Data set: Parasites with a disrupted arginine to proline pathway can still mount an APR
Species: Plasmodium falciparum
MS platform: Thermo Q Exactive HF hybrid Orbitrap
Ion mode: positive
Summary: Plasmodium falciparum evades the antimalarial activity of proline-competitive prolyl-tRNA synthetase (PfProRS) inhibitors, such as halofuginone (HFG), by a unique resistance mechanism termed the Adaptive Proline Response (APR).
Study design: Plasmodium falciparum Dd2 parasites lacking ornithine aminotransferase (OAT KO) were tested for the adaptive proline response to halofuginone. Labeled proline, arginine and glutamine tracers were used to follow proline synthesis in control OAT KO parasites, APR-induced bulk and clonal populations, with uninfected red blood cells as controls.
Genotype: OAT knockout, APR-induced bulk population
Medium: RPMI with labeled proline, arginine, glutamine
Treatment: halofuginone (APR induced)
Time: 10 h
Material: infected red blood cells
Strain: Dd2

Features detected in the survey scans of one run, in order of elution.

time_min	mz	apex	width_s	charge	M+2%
4.82	118.065	8.7e5	3	-	-
4.82	100.075	2.4e6	1	-	-
4.82	202.216	2.0e6	1	-	-
4.82	256.299	6.4e5	3	1	-
4.82	80.948	3.7e5	4	-	-
4.83	330.299	1.8e6	12	-	-
4.83	286.273	6.0e5	12	1	-
4.83	358.331	5.0e5	10	-	-
4.83	316.284	3.9e5	9	1	-
4.83	244.263	1.8e6	3	-	-
4.83	270.315	8.4e5	2	1	-
4.84	74.096	4.9e5	14	-	-
4.84	100.075	2.3e6	2	-	-
4.84	141.000	6.6e5	1	-	-
4.85	196.169	2.2e6	3	-	-
4.85	258.279	4.1e5	5	1	-
4.86	186.217	1.3e6	6	-	-
4.86	216.085	1.2e6	10	-	-
4.86	141.000	7.3e5	3	1	-
4.86	100.075	2.3e6	2	-	-
4.86	187.219	5.6e5	2	-	-
4.88	202.216	2.7e6	4	1	-
4.88	331.303	4.3e5	9	-	-
4.88	187.219	7.3e5	2	1	-
4.89	244.263	2.4e6	2	-	-
4.89	86.096	3.4e5	5	-	-
4.89	346.309	1.5e6	3	1	4
4.89	272.294	8.6e5	7	1	-
4.89	304.284	7.6e5	8	-	-
4.89	228.268	3.8e5	6	-	-
4.90	187.227	8.1e5	2	1	-
4.91	288.297	4.0e5	5	-	-
4.91	187.144	1.0e6	10	1	-
4.91	239.148	1.0e6	6	1	-
4.91	198.185	3.1e6	19	-	-
4.91	244.263	2.7e6	2	1	-
4.91	144.982	1.0e6	10	-	-
4.91	332.315	3.8e5	13	1	-
4.92	196.170	2.2e6	15	-	-
4.92	141.000	6.2e5	2	-	-
